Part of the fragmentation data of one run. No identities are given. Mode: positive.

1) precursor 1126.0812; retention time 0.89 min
peak_mz = 188.0687,203.0550,205.0730,205.0958,444.8799,623.7256,767.3440,775.2704,908.8610,922.0225,922.9958,931.6770,943.9667,944.0195,945.0043,968.7251,973.6498,1077.5291
Rel. Int. = 100,36,21,23,25,21,27,27,27,25,29,19,19,21,15,33,20,45

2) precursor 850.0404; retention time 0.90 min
peak_mz = 125.9935,173.9576,221.9549,222.0765,230.9153,245.9258,319.9429,449.9488,480.0038,531.1838,559.9995,563.9581,625.2926,656.9888,677.9467,807.9967,809.0046,850.0520
Rel. Int. = 46,32,48,45,35,34,44,34,44,32,32,36,48,38,34,48,61,100

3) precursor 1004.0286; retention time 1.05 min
peak_mz = 263.1265,368.0752,402.9552,511.5111,559.8856,676.3246,735.9424,802.8305,811.9354,827.1023,838.0250,851.8459,873.9215,892.2977,934.4786,944.0073,945.0110,948.7635
Rel. Int. = 37,22,42,21,20,17,25,14,37,25,27,15,34,22,24,100,17,40

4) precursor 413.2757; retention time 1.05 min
peak_mz = 109.1016,164.9293,210.0909,227.0749,233.2222,241.0496,297.1180,302.1478,306.8467,320.1738,324.1677,339.0702,342.1630,343.1762,353.3005,389.2149,391.1925,407.4583
Rel. Int. = 74,56,56,50,53,47,53,48,51,59,100,48,59,55,64,74,67,53

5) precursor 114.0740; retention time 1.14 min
peak_mz = 95.0598
Rel. Int. = 100

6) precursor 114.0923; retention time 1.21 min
peak_mz = 77.6816,114.0913
Rel. Int. = 40,100

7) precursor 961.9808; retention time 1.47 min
peak_mz = 247.9272,281.1428,536.8635,540.9432,565.9681,612.8627,651.6885,678.8327,738.5099,781.9121,795.9772,835.2625,894.1127,958.9929,959.0488,959.9728,960.0490,961.9888
Rel. Int. = 15,27,15,15,20,21,18,15,14,37,13,12,28,37,23,100,21,12

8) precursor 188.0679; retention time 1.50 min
peak_mz = 93.9589,105.9565,109.0996,117.0619,118.0683,132.0449,140.0696,142.0694,143.0729,144.0787,145.9313,146.0611,147.0607,148.9546,155.1091,162.9036,175.1117,188.0716
Rel. Int. = 21,18,24,22,53,26,19,21,24,18,19,48,33,21,20,18,19,100

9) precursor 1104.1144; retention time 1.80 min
peak_mz = 180.0637,183.0981,186.0496,287.1990,754.0607,762.3195,780.8672,800.0995,837.1513,859.2352,878.9081,890.0359,943.9938,947.8892,959.9620,974.7441,998.4116,1101.2574
Rel. Int. = 37,100,30,32,27,27,17,31,31,22,27,29,20,23,31,24,26,19

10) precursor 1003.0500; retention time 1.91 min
peak_mz = 286.9930,499.5504,502.8119,506.0572,542.1290,552.8491,748.9747,763.2531,778.5655,817.4011,866.3489,915.0817,943.9843,945.0531,958.6109
Rel. Int. = 25,12,39,24,33,32,24,36,24,21,37,24,100,29,33

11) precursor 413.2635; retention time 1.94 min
peak_mz = 139.1479,220.8237,251.0522,283.0786,295.1012,311.1891,311.2558,325.1724,341.1739,353.3048,365.0084,367.2401,377.1810,394.7281,411.3975
Rel. Int. = 90,12,88,12,76,78,64,78,88,72,100,56,80,60,80

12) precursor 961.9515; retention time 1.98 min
peak_mz = 146.0010,384.7829,518.1722,548.7941,587.9191,618.7445,711.4322,714.9508,780.5931,783.4261,848.7354,862.1472,906.0842,957.5936,957.9878,959.9659,960.1389,961.9482
Rel. Int. = 29,21,17,18,12,14,19,16,20,19,22,22,20,21,20,100,24,21

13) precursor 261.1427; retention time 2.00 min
peak_mz = 130.0661,132.1001,133.1044,138.8403,139.0092,158.9774,198.0542,198.1122,203.1053,207.0957,219.9193,225.9816,228.0538,240.8922,243.2316,244.1140,256.8688,261.1424
Rel. Int. = 46,60,40,44,34,37,39,70,33,33,33,33,39,36,44,100,40,86

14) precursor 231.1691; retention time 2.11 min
peak_mz = 104.1065,116.0683,117.0704,117.0865,132.0967,136.0846,148.1009,157.1060,167.0618,175.1171,190.9571,203.0063,213.1079,213.1515,229.0971,229.1556,229.2250,231.1701
Rel. Int. = 28,100,26,28,36,28,26,28,26,37,26,39,30,26,32,94,30,70

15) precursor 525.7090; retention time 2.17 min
peak_mz = 125.0702,194.0859,236.9852,241.1388,244.9218,249.9056,319.1032,356.1422,363.0830,367.7512,384.6779,414.1592,415.2778,417.0562,481.9460,505.2025,521.8945,522.4993
Rel. Int. = 58,74,63,69,56,56,68,65,58,74,100,71,58,81,55,82,71,87

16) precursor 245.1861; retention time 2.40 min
peak_mz = 132.0988,139.1502,168.9203,197.1282,200.1381,203.1140,203.9715,205.0844,207.1389,209.0913,211.1281,243.0844,243.1270,243.1589,245.1863
Rel. Int. = 24,28,23,39,16,32,17,17,30,25,23,23,26,18,100

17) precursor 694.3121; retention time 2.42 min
peak_mz = 185.0949,215.1113,303.1866,313.2671,383.1060,410.1505,411.1870,418.1783,466.5679,503.1641,543.1902,634.4727,663.9698,682.3162,682.9818,688.9869,692.3975,694.3157
Rel. Int. = 11,12,14,14,13,12,12,11,16,11,10,10,15,11,16,11,11,100

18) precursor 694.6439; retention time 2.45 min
peak_mz = 165.0750,226.1371,241.1361,244.1122,257.1622,293.1755,306.0732,315.9994,369.1642,520.7576,536.0285,572.6014,603.8932,626.9648,637.6949,657.2682,669.9987,693.0674
Rel. Int. = 65,65,84,68,94,64,67,65,75,100,81,68,75,86,75,67,79,76

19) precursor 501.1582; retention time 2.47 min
peak_mz = 169.0455,217.0803,223.7670,227.1079,231.0874,279.0807,283.0480,396.6516,420.6565,437.8216,442.0880,472.2295,485.2323,497.7544,498.2602,499.1407,499.5209,501.1566
Rel. Int. = 6,7,7,7,7,7,7,7,8,8,7,10,7,7,10,8,7,100

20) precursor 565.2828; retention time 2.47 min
peak_mz = 113.0704,133.0599,160.0859,224.1065,249.7574,267.0703,305.1234,313.0451,349.1453,350.1539,418.7116,459.2327,508.7286,538.5014,554.2112,563.1729,563.7398,565.2773
Rel. Int. = 41,34,33,33,34,40,34,36,34,42,37,36,52,41,39,42,40,100

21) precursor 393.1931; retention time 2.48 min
peak_mz = 80.9035,104.0576,120.0881,239.0915,259.0648,268.0730,277.9281,298.1412,307.1153,325.2042,327.1524,333.2863,361.9987,386.7256,390.1758,390.4803,391.1768,391.2056
Rel. Int. = 70,67,88,61,68,77,61,79,61,61,59,80,100,79,82,97,68,71

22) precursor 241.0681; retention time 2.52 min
peak_mz = 94.8639,109.1038,111.1129,113.8804,132.1005,133.1036,139.1149,181.0453,184.0054,195.1103,197.1256,198.1411,207.1362,208.0794,225.1219,239.0909,239.1213,241.0681
Rel. Int. = 26,22,22,21,35,15,26,65,20,29,81,21,19,18,23,100,31,62

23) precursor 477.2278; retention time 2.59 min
peak_mz = 129.0637,174.0573,197.1214,201.0487,221.1196,239.1257,247.1383,250.9450,257.0829,271.1322,334.1376,351.0973,355.1440,431.8914,456.5461,459.2773,471.2188,477.2305
Rel. Int. = 29,27,24,24,26,28,32,23,25,32,36,26,24,29,24,38,30,100

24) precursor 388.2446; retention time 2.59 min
peak_mz = 153.0587,173.0786,185.1087,187.1424,201.1256,207.1304,219.0674,219.9639,239.0980,263.0624,269.1466,320.1138,321.0867,340.9865,364.1458,371.2275,385.2169,386.1902
Rel. Int. = 34,38,39,38,36,45,34,43,42,42,35,43,30,33,32,100,35,47

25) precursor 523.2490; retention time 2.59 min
peak_mz = 135.0095,168.0471,182.0587,184.0784,241.1273,246.0975,284.1444,292.1444,295.1662,307.1042,357.1346,380.1787,430.1353,458.1933,480.4705,512.1063,514.8800,521.2551
Rel. Int. = 44,37,42,39,39,46,39,40,54,45,39,38,44,45,45,48,58,100

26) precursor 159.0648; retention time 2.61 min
peak_mz = 113.0599,141.0040,141.9604,159.0667
Rel. Int. = 42,42,29,100

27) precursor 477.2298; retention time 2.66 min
peak_mz = 127.9603,199.0835,203.0657,241.1055,252.1380,260.1296,265.1451,278.3200,294.1751,362.1467,367.2550,394.2100,407.0971,456.2863,469.7549,472.2342,475.2473,477.2310
Rel. Int. = 9,8,8,8,11,8,8,11,9,10,8,8,8,11,13,8,8,100

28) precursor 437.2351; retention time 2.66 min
peak_mz = 110.0705,111.0940,119.0501,120.0860,141.0748,219.0584,263.1332,299.0989,323.1475,330.0895,334.2064,339.2024,360.2365,372.1917,395.1115,434.2892,435.1913,437.2347
Rel. Int. = 24,25,28,28,27,27,24,27,24,24,37,25,27,25,29,24,26,100

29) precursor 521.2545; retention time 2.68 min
peak_mz = 102.0917,162.8428,203.1481,213.0382,268.0701,271.0961,275.1054,324.1503,382.6859,450.6582,498.5013,502.7318,504.2502,512.9578,513.2644,518.2673,519.6232,521.2578
Rel. Int. = 13,21,13,11,15,12,15,13,13,13,13,17,14,13,16,27,12,100

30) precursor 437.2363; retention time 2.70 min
peak_mz = 103.0532,158.9902,163.7992,192.0534,194.8993,223.1025,270.1369,360.2785,386.2334,392.2213,398.2713,402.7043,404.2011,405.2445,409.7442,415.2213,434.9412,437.2360
Rel. Int. = 16,16,17,18,17,16,18,17,19,19,16,17,16,16,20,16,18,100

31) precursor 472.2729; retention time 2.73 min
peak_mz = 117.0757,120.0845,155.0694,177.1059,198.1215,257.1401,268.1710,305.1647,315.0311,405.1880,415.2493,421.7352,426.7734,426.8721,455.2495,456.2352,456.2708,469.2510
Rel. Int. = 29,38,30,30,26,26,30,27,28,25,26,29,30,31,100,42,25,27

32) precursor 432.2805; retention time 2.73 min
peak_mz = 117.0735,120.0795,143.1176,216.1256,219.0938,232.0264,239.1102,292.0830,295.0908,310.1786,322.0823,324.2039,345.1038,397.2666,413.2482,415.2544,430.1970,432.2824
Rel. Int. = 29,33,32,33,27,29,30,28,26,27,27,27,27,34,35,100,27,40

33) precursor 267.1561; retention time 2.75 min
peak_mz = 106.1409,107.0471,159.0788,173.0974,182.1392,195.1158,196.1988,207.0972,210.1256,213.1048,223.9012,229.2137,237.1077,247.1444,249.1122,249.1372,265.1384,267.1551
Rel. Int. = 24,26,26,18,19,31,27,38,24,22,21,23,29,19,42,23,44,100

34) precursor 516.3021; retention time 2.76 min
peak_mz = 99.0458,211.0441,223.1186,295.0975,298.1758,314.1909,335.1458,415.1762,430.1804,446.1946,447.2505,459.8474,484.9565,499.2769,513.2665,513.3677,513.9316,514.2159
Rel. Int. = 34,33,47,36,44,50,41,36,43,40,34,38,39,100,39,41,43,38

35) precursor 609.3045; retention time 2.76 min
peak_mz = 129.0975,299.1767,331.2295,338.1951,353.1922,389.1288,438.1342,456.0907,503.0126,507.0111,515.1189,545.3310,546.1307,552.2501,571.7784,589.3342,595.3358,609.3110
Rel. Int. = 19,12,18,15,15,23,18,22,18,13,16,12,15,17,15,13,22,100

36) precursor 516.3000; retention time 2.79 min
peak_mz = 99.0399,116.0893,135.1250,181.0476,217.0891,217.0991,239.0930,293.1384,311.1151,393.2148,455.2751,463.2724,499.2786,500.2949,513.6068,514.3135,514.7622,516.2994
Rel. Int. = 16,20,19,26,19,18,17,18,16,24,19,16,100,47,19,18,17,50

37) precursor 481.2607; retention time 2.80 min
peak_mz = 103.9563,110.0706,127.0322,137.0568,207.1017,251.1436,282.0848,305.1447,372.1536,391.7089,397.7787,439.9945,454.1846,478.2327,479.2417,479.2853,479.7508,481.2649
Rel. Int. = 17,20,17,18,17,17,19,17,17,19,20,27,18,17,29,24,24,100

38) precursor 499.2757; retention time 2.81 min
peak_mz = 131.0406,133.0899,134.0906,181.0530,217.1099,262.1335,267.1535,279.1609,283.1086,290.1508,295.1456,305.1586,455.1352,460.9281,490.2747,491.0241,497.1802,499.2702
Rel. Int. = 16,12,11,12,20,15,14,13,13,14,11,15,16,21,11,17,13,100

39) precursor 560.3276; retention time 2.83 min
peak_mz = 124.9923,265.1473,352.7436,358.0716,385.2323,494.2089,529.0114,543.2980,544.2988,547.3386,550.6518,552.3204,556.9420,557.2708,558.2351,558.6765,558.7236,560.3304
Rel. Int. = 35,36,37,36,34,55,40,56,40,34,42,47,42,35,47,40,35,100

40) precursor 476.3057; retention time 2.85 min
peak_mz = 133.0872,157.9802,177.1096,221.1297,223.1542,301.0868,326.7027,367.2206,369.9028,376.1647,381.1879,391.1100,447.0105,459.2800,460.2899,468.2504,469.5045,474.0696
Rel. Int. = 17,15,15,15,16,15,15,16,16,19,17,20,18,100,22,15,20,21

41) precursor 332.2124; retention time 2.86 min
peak_mz = 104.9345,129.0635,132.1089,157.0809,165.0725,197.0835,201.1246,202.1279,217.1009,219.0629,219.1347,223.1037,249.0849,261.1288,302.0960,307.1747,312.1796,316.2332
Rel. Int. = 44,37,37,42,39,47,86,49,37,41,100,40,38,40,47,37,45,38

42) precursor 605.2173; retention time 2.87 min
peak_mz = 213.1253,245.0807,329.1032,351.1681,379.1122,448.2363,486.2462,496.2154,503.4728,523.2731,548.6922,563.2775,587.3265,590.0838,602.8137,603.2028,603.6350,605.2199
Rel. Int. = 21,24,22,39,34,22,20,26,27,23,21,21,54,21,25,59,25,100

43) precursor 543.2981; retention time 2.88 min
peak_mz = 181.0450,189.0504,219.1175,241.0407,267.1532,289.1855,296.1312,305.1656,468.9445,486.4130,490.0147,498.4842,499.0080,499.0569,520.6222,535.9142,541.2650,543.2980
Rel. Int. = 24,22,23,23,24,28,21,22,28,28,25,43,24,27,26,30,22,100

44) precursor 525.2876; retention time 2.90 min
peak_mz = 140.0651,151.0365,181.0487,219.1006,238.0809,239.0950,242.0771,267.1033,312.3348,375.2047,425.8615,444.2299,478.5617,499.0706,522.2509,523.2599,523.7750,525.2907
Rel. Int. = 10,8,12,9,9,8,9,11,8,7,8,8,8,8,11,12,9,100

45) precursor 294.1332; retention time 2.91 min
peak_mz = 137.0616,148.0114,149.0155,171.1367,183.1373,191.1608,195.2106,211.0762,220.0880,227.1174,233.0586,238.2310,240.1517,257.0638,261.1228,279.1943,292.1291,292.2329
Rel. Int. = 66,73,80,78,71,69,73,95,76,100,71,66,68,88,69,91,98,75

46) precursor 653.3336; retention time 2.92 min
peak_mz = 182.0480,297.1460,321.1224,343.0994,354.1920,395.1950,405.1803,490.9670,505.3236,578.6575,578.9592,611.3319,645.7986,649.3185,649.4048,651.2167,651.6434,653.3374
Rel. Int. = 9,8,9,9,10,8,9,11,12,11,9,11,10,12,12,9,10,100

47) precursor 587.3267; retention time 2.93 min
peak_mz = 99.8677,106.0754,257.0510,265.1681,319.1247,349.1810,358.1623,359.1687,366.1616,375.1584,447.6552,452.9683,549.2847,568.3007,574.6334,578.8347,584.0898,587.3258
Rel. Int. = 33,44,34,47,34,42,34,34,50,43,37,34,38,41,43,56,44,100

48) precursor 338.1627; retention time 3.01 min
peak_mz = 109.0311,124.0840,183.0780,186.9900,199.0950,207.0616,218.0788,219.1205,225.0733,230.0632,241.1057,279.1609,292.1512,322.1789,329.1683,336.1867,336.2218,338.1604
Rel. Int. = 16,11,16,11,11,15,13,10,11,10,13,13,15,13,14,18,18,100

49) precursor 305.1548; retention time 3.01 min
peak_mz = 101.0606,142.0743,169.0458,199.1399,215.0795,220.0672,238.0822,239.0779,243.1217,249.1386,249.7641,262.1625,283.1355,285.2762,303.1455,303.1836,305.1536,305.1592
Rel. Int. = 53,57,51,55,47,100,64,60,55,51,47,44,57,52,44,56,75,89

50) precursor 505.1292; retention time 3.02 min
peak_mz = 155.9308,166.1356,189.0970,194.0777,195.1244,287.1921,326.3470,381.1185,390.2018,462.8231,483.7393,487.8364,490.4511,493.0683,498.2660,503.2508,503.5845,505.1292
Rel. Int. = 17,21,19,38,29,17,20,18,18,18,20,18,25,26,19,21,21,100

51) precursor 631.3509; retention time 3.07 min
peak_mz = 109.0685,112.0443,145.0575,155.0744,177.1170,178.1244,221.1338,221.1638,240.1515,303.1557,393.1952,438.6595,499.2791,608.2793,610.2296,611.8384,622.3693,631.3509
Rel. Int. = 14,11,15,13,10,12,11,10,12,11,15,11,11,11,15,12,12,100

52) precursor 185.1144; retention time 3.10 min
peak_mz = 98.9786,99.9055,125.0925,125.9823,127.1062,130.0809,145.0983,146.9599,158.0904,161.9044,163.1223,165.0906,182.1366,183.0968,185.1127
Rel. Int. = 20,17,18,15,26,16,19,15,20,26,26,20,24,16,100

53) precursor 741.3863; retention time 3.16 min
peak_mz = 102.0534,150.1351,199.2437,201.1247,205.0900,307.1539,368.1824,393.1832,398.1953,571.7166,620.0724,622.3394,629.7194,734.3456,736.1805,737.4401,738.4149,741.3893
Rel. Int. = 5,6,5,6,6,6,5,5,5,6,5,6,6,6,6,6,7,100

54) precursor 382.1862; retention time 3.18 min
peak_mz = 100.0547,111.0416,133.0866,150.0650,173.0844,177.1111,208.0995,248.0244,248.1351,252.1304,262.1237,366.4507,371.1941,372.1841,373.2177,379.1685,379.2050,382.1877
Rel. Int. = 3,3,3,3,3,4,3,3,4,3,3,4,4,3,4,3,3,100

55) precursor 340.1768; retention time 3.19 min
peak_mz = 124.0772,151.1148,153.0536,155.1116,182.0720,191.0340,197.1087,215.1260,225.0194,238.0526,245.1242,246.1286,293.1861,318.0835,319.1920,325.1614,338.2134,340.1770
Rel. Int. = 18,13,15,14,15,22,19,14,13,15,13,17,15,15,12,17,13,100

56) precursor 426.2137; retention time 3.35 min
peak_mz = 139.0749,174.0807,187.0932,230.1187,245.1407,252.1325,263.1525,286.1370,287.1513,296.1460,316.0491,355.8866,371.1901,415.2207,415.2507,415.7234,423.7022,426.2141
Rel. Int. = 6,7,6,5,6,5,5,5,9,6,6,6,7,6,5,10,5,100

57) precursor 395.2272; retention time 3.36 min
peak_mz = 91.0151,95.0811,133.0852,166.0841,183.0697,188.1018,189.0995,199.1228,234.1684,260.1520,262.1203,276.1526,311.1642,371.1940,377.1497,379.8291,381.1880,393.2541
Rel. Int. = 52,38,39,38,43,100,44,50,38,40,51,48,39,41,35,55,59,37

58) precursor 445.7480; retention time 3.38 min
peak_mz = 111.0436,133.0848,171.0635,217.1037,218.1196,230.1383,240.1312,241.1391,253.1312,274.1425,275.1414,338.2058,404.2067,426.2556,437.2369,437.7327,438.2355,440.8377
Rel. Int. = 26,26,24,24,21,26,25,23,26,26,22,25,24,25,100,41,38,28

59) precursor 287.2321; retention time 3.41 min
peak_mz = 137.0684,141.9746,144.0381,173.0634,177.9385,184.1702,185.1747,190.2234,220.9596,229.9000,232.1525,246.1192,249.1352,249.1886,257.2467,270.1628,285.1300,285.2867
Rel. Int. = 6,6,5,5,8,100,19,3,8,6,9,7,4,4,6,4,6,5

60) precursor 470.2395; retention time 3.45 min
peak_mz = 113.0260,177.1111,188.1020,201.1106,215.1405,241.1394,263.1557,305.1631,318.1722,321.1149,375.2158,442.5320,445.2351,450.0750,459.7520,467.2668,468.2231,470.2419
Rel. Int. = 12,11,11,11,11,10,11,15,11,11,11,10,22,13,20,14,30,100

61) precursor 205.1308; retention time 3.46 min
peak_mz = 106.9895,132.0654,138.0769,178.1162,179.1285,180.1221,196.1207,203.0486,205.1306
Rel. Int. = 14,13,15,43,10,13,10,13,100

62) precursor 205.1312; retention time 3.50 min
peak_mz = 82.0552,138.9671,143.1105,145.0648,149.0106,162.0057,167.9955,169.1195,178.1198,188.7932,203.1158,205.1300
Rel. Int. = 9,10,7,7,7,10,7,8,25,10,8,100

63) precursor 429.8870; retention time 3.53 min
peak_mz = 109.1059,188.1069,201.0090,215.1009,221.1223,263.1590,328.2082,337.1527,371.1557,375.1966,393.2285,407.8846,423.7484,427.2032,427.8389,427.8767,428.2178,429.8885
Rel. Int. = 6,8,6,7,6,6,7,7,6,6,6,9,6,7,7,17,7,100

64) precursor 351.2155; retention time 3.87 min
peak_mz = 155.1040,168.0676,169.0831,194.1245,238.1231,247.1599,265.1451,273.1840,306.1813,308.2709,311.0799,331.2040,333.2101,335.0910,342.4172,344.1024,349.1960,351.2140
Rel. Int. = 8,12,12,8,9,9,11,10,10,8,12,11,11,9,16,12,25,100

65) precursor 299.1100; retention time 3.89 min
peak_mz = 125.1325,155.1116,159.0126,172.1613,188.1401,201.1022,211.0615,235.1046,237.1966,257.2471,257.2997,258.2584,263.1461,271.0828,281.1699,297.1285,297.1599,299.1100
Rel. Int. = 11,9,10,9,9,9,11,11,10,14,12,10,10,10,10,9,13,100

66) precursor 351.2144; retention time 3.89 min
peak_mz = 106.9277,154.1661,181.0235,191.0065,211.1325,215.9880,226.7513,249.0881,252.0496,253.1029,283.1554,305.1793,306.0631,307.1574,309.1034,335.1167,349.1967,351.2151
Rel. Int. = 10,13,13,11,11,11,10,10,10,11,16,11,11,12,11,11,32,100

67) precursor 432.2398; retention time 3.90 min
peak_mz = 136.1147,150.0717,168.0935,173.1158,181.0797,185.0544,191.0995,195.0825,196.1291,205.1072,240.1083,293.2199,311.2169,327.0339,357.0366,381.2425,430.2961,432.2360
Rel. Int. = 37,44,38,38,34,47,49,34,38,55,37,35,52,52,42,37,38,100

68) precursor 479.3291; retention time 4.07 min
peak_mz = 185.0596,193.1219,214.0150,220.1288,235.0922,237.0922,251.1613,254.0534,275.1182,289.1512,304.0605,313.1543,375.3196,379.1776,419.1922,442.7745,444.3254,463.2731
Rel. Int. = 28,29,37,30,30,28,100,42,29,30,34,30,38,31,33,31,30,30

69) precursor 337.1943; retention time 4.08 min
peak_mz = 121.1044,138.0534,193.0500,207.0985,211.0989,217.1917,224.1721,225.1028,273.1806,277.1655,279.2071,294.8888,301.1350,327.6890,334.6830,335.1952,335.2260,337.1987
Rel. Int. = 28,25,25,23,24,33,26,30,28,21,22,21,25,21,31,28,61,100

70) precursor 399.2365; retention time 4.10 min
peak_mz = 113.0598,161.0898,180.9243,187.0714,208.1511,222.0999,222.2453,227.1290,268.8589,281.1727,291.1991,307.1956,346.2025,363.2495,363.6935,397.0482,397.2122,399.2325
Rel. Int. = 15,12,13,13,12,13,15,13,12,13,13,13,13,12,12,12,15,100

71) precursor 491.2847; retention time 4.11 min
peak_mz = 136.9076,137.0590,155.0768,159.0652,181.0528,261.1513,263.1234,309.1312,395.4437,407.2054,421.0894,421.2323,435.2269,488.2095,489.1290,489.2064,489.2542,491.2779
Rel. Int. = 38,39,37,37,48,39,45,38,38,38,39,46,44,45,40,39,46,100

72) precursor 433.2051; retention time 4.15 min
peak_mz = 105.0019,111.0430,113.0599,125.8684,146.0276,155.0703,275.1978,293.2049,294.2197,375.1620,389.1880,413.2362,415.1886,415.2305,417.2635,427.2465,431.2151,433.2094
Rel. Int. = 6,11,6,6,6,11,6,6,10,6,7,6,6,8,7,8,10,100

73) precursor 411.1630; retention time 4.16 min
peak_mz = 97.0632,102.0675,137.0615,225.1163,271.1550,277.1824,291.1552,329.9269,331.2188,342.1339,342.2739,369.0309,371.1712,377.2195,409.2072,409.2329,409.2576,411.1667
Rel. Int. = 10,11,12,11,11,10,12,13,10,13,10,10,10,11,19,10,22,100

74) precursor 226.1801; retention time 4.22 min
peak_mz = 83.0352,98.1092,105.0346,121.9801,135.1181,138.1261,140.1474,147.1181,151.1440,169.1221,185.1005,189.0868,208.1698,209.1402,209.1834,210.2066,213.0963,217.1128
Rel. Int. = 42,44,59,36,63,47,53,62,43,49,100,67,73,56,62,58,46,59

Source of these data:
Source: Homo sapiens
MS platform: maXis
Preparation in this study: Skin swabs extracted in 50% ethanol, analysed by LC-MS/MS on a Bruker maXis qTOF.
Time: day 5
Material: facial skin swab
Project: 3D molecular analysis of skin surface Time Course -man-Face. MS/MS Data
